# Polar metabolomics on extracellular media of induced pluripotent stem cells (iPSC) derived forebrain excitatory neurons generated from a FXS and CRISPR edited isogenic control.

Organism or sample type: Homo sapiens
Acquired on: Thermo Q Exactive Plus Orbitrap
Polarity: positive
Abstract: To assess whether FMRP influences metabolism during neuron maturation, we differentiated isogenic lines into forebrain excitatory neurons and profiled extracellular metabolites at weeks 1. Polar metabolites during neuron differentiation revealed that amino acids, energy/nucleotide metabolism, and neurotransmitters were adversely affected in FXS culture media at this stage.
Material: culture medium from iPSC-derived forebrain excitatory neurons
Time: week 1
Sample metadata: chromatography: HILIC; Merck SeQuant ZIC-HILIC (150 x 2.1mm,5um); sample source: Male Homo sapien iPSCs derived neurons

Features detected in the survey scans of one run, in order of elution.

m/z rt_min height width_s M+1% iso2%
150.128 11.88 2.1e4 32 - -
187.144 11.88 1.7e4 16 - -
159.100 11.90 2.6e4 35 - -
365.105 11.90 2.2e4 33 - -
118.069 11.90 2.1e4 25 - -
103.055 11.90 2.1e4 10 - -
260.880 11.90 1.6e4 13 - -
104.071 11.93 3.3e5 6 - -
162.929 11.93 8.9e4 76 - -
202.108 11.93 2.5e4 44 - -
148.087 11.93 2.3e4 23 - -
84.064 11.93 2.0e4 15 - -
300.905 11.93 1.9e4 16 - -
118.082 11.95 8.5e4 30 - -
88.073 11.95 3.0e4 30 - -
227.102 11.95 2.6e4 80 - -
304.937 11.95 2.4e4 15 - -
85.051 11.95 2.4e4 30 - -
174.112 11.95 2.3e4 39 - -
170.093 11.95 2.1e4 15 - -
203.107 11.95 2.0e4 9 - -
209.165 11.95 1.9e4 7 - -
198.124 11.95 1.9e4 23 - -
196.170 11.95 1.8e4 12 - -
70.066 11.97 2.4e5 12 - -
147.065 11.97 2.7e4 65 - -
137.107 11.97 2.7e4 16 - -
106.053 11.97 2.4e4 22 - -
178.086 11.97 2.0e4 17 - -
195.974 12.00 7.2e4 76 - -
198.906 12.00 3.2e4 74 - -
213.123 12.00 3.0e4 54 - -
172.146 12.00 2.7e4 49 - -
163.098 12.00 2.2e4 17 - -
290.269 12.00 2.0e4 15 - -
236.073 12.00 1.9e4 12 - -
197.008 12.02 7.6e4 79 - -
260.912 12.02 4.2e4 63 - -
211.200 12.02 2.6e4 42 - -
211.952 12.02 2.5e4 70 - -
169.072 12.02 2.5e4 29 - -
326.280 12.02 2.2e4 45 - -
104.071 12.05 3.5e5 10 - -
96.081 12.05 2.3e5 205 9 -
120.972 12.05 8.5e4 77 - -
187.108 12.05 2.4e4 25 - -
118.074 12.05 2.2e4 25 - -
242.914 12.05 2.0e4 22 - -
126.103 12.10 2.6e4 22 - -
232.040 12.10 2.5e4 13 - -
168.077 12.10 1.9e4 20 - -
133.086 12.10 1.6e4 7 - -
144.928 12.12 6.8e4 77 - -
268.893 12.12 3.9e4 67 - -
290.034 12.12 2.6e4 22 - -
153.091 12.12 2.1e4 17 - -
132.056 12.12 2.0e4 13 - -
239.932 12.14 4.4e4 68 - -
116.002 12.14 3.2e4 74 - -
291.068 12.14 2.8e4 68 - -
212.164 12.14 2.6e4 7 - -
203.184 12.14 2.5e4 55 - -
167.081 12.14 2.5e4 15 - -
292.908 12.14 2.2e4 22 - -
261.121 12.14 2.1e4 19 - -
283.165 12.14 1.9e4 9 - -
147.055 12.14 1.8e4 16 - -
186.944 12.17 1.2e5 76 - -
142.948 12.17 1.2e5 80 - -
118.094 12.17 2.6e4 7 - -
244.902 12.17 2.0e4 25 - -
115.964 12.19 5.4e4 35 - -
171.959 12.19 4.6e4 77 - -
156.150 12.19 2.6e4 49 - -
194.940 12.19 2.4e4 57 - -
154.948 12.19 2.3e4 20 - -
170.925 12.19 2.2e4 15 - -
286.237 12.19 2.2e4 19 - -
257.930 12.19 2.0e4 9 - -
358.233 12.19 2.0e4 20 - -
155.107 12.19 2.0e4 15 - -
118.045 12.19 1.6e4 28 - -
104.071 12.22 3.6e5 13 - -
234.918 12.22 5.6e4 74 - -
220.040 12.22 3.1e4 109 - -
119.093 12.22 2.4e4 39 - -
340.267 12.22 2.3e4 25 - -
209.154 12.22 2.1e4 12 - -
226.936 12.24 5.0e4 70 - -
85.051 12.24 2.5e4 13 - -
131.086 12.27 4.4e5 328 - -
122.007 12.27 1.1e5 81 - -
324.217 12.27 2.8e4 12 - -
112.059 12.27 2.2e4 9 - -
184.133 12.27 1.9e4 7 - -
199.176 12.27 1.8e4 19 - -
183.078 12.29 3.7e4 134 - -
213.123 12.29 2.5e4 7 - -
128.144 12.29 2.3e4 15 - -
221.017 12.29 2.1e4 15 - -
166.975 12.29 1.5e4 7 - -
405.199 12.34 3.3e4 76 - -
142.052 12.34 2.9e4 38 - -
120.056 12.34 2.2e4 13 - -
275.175 12.34 2.1e4 13 - -
118.082 12.36 8.0e4 45 - -
74.103 12.36 3.3e4 28 - -
106.052 12.36 2.5e4 32 - -
183.113 12.36 2.0e4 20 - -
300.645 12.39 3.6e4 59 - -
238.144 12.39 2.0e4 17 - -
148.087 12.41 2.9e4 9 - -
88.079 12.41 2.5e4 12 - -
241.180 12.41 2.4e4 52 - -
273.142 12.43 1.2e5 20 - -
135.077 12.43 3.2e4 19 - -
131.082 12.43 2.8e4 25 - -
124.112 12.46 3.5e4 48 - -
182.092 12.46 1.8e4 13 - -
198.112 12.48 1.9e5 29 16 -
120.091 12.48 5.1e4 30 - -
289.041 12.48 3.9e4 26 - -
173.165 12.48 3.1e4 145 - -
167.093 12.48 2.2e4 33 - -
107.049 12.51 3.2e4 27 - -
202.107 12.51 2.8e4 20 - -
163.098 12.51 2.1e4 20 - -
234.134 12.53 2.5e5 17 13 -
215.139 12.53 2.2e5 17 - -
216.123 12.53 5.9e4 25 - -
167.090 12.53 3.8e4 20 - -
216.066 12.53 3.6e4 60 - -
162.076 12.53 2.8e4 17 - -
140.997 12.53 2.7e4 33 - -
199.185 12.53 2.0e4 35 - -
225.052 12.56 1.1e5 33 - -
203.223 12.56 1.1e5 180 - -
212.106 12.56 1.0e5 29 - -
212.104 12.56 6.2e4 43 - -
252.157 12.56 5.8e4 23 - -
130.091 12.56 5.3e4 14 - -
284.077 12.56 3.9e4 35 - -
267.059 12.56 3.7e4 29 - -
244.059 12.56 3.7e4 16 - -
228.119 12.56 3.6e4 26 - -
105.074 12.56 2.1e4 29 - -
185.128 12.56 2.1e4 23 - -
209.075 12.58 1.8e5 33 - -
210.109 12.58 1.5e5 29 - -
249.067 12.58 8.8e4 38 - -
251.135 12.58 8.0e4 25 - -
182.085 12.58 7.7e4 27 - -
266.079 12.58 7.5e4 27 - -
215.094 12.58 6.1e4 26 - -
311.035 12.58 5.6e4 30 - -
582.273 12.58 5.4e4 29 - -
402.164 12.58 4.3e4 20 - -
527.252 12.58 3.8e4 13 - -
211.072 12.58 3.6e4 10 - -
209.128 12.58 3.2e4 58 - -
183.168 12.58 2.6e4 16 - -
149.013 12.58 2.3e4 19 - -
373.321 12.58 2.3e4 10 - -
119.093 12.58 2.1e4 12 - -
169.095 12.60 3.6e5 17 - -
315.188 12.60 1.5e5 20 28 22
147.106 12.60 1.1e5 16 - -
235.080 12.60 8.6e4 29 - -
118.082 12.60 8.0e4 22 - -
393.139 12.60 5.5e4 23 - -
600.283 12.60 5.3e4 26 - -
257.148 12.60 3.6e4 26 - -
429.278 12.60 3.4e4 67 - -
164.107 12.60 3.3e4 75 - -
170.129 12.60 2.4e4 25 - -
226.086 12.63 1.9e5 26 - -
359.164 12.63 1.5e5 17 - -
89.098 12.63 1.3e5 16 - -
112.076 12.63 1.1e5 25 - -
353.147 12.63 1.0e5 20 - -
423.183 12.63 9.3e4 19 - -
212.084 12.63 8.8e4 29 - -
244.097 12.63 5.0e4 27 - -
265.045 12.63 4.7e4 33 - -
413.164 12.63 4.6e4 14 - -
499.253 12.63 4.6e4 17 - -
173.129 12.63 3.9e4 26 - -
349.138 12.63 3.4e4 13 - -
283.043 12.63 3.2e4 36 - -
71.069 12.63 3.2e4 52 - -
81.070 12.63 2.7e4 128 - -
153.133 12.65 2.8e5 17 - -
136.106 12.65 2.0e5 17 - -
337.169 12.65 1.3e5 19 - -
148.110 12.65 1.3e5 17 - -
265.139 12.65 9.5e4 25 - -
267.113 12.65 8.8e4 26 - -
213.094 12.65 8.1e4 23 - -
235.913 12.65 7.3e4 71 - -
82.066 12.65 6.8e4 39 - -
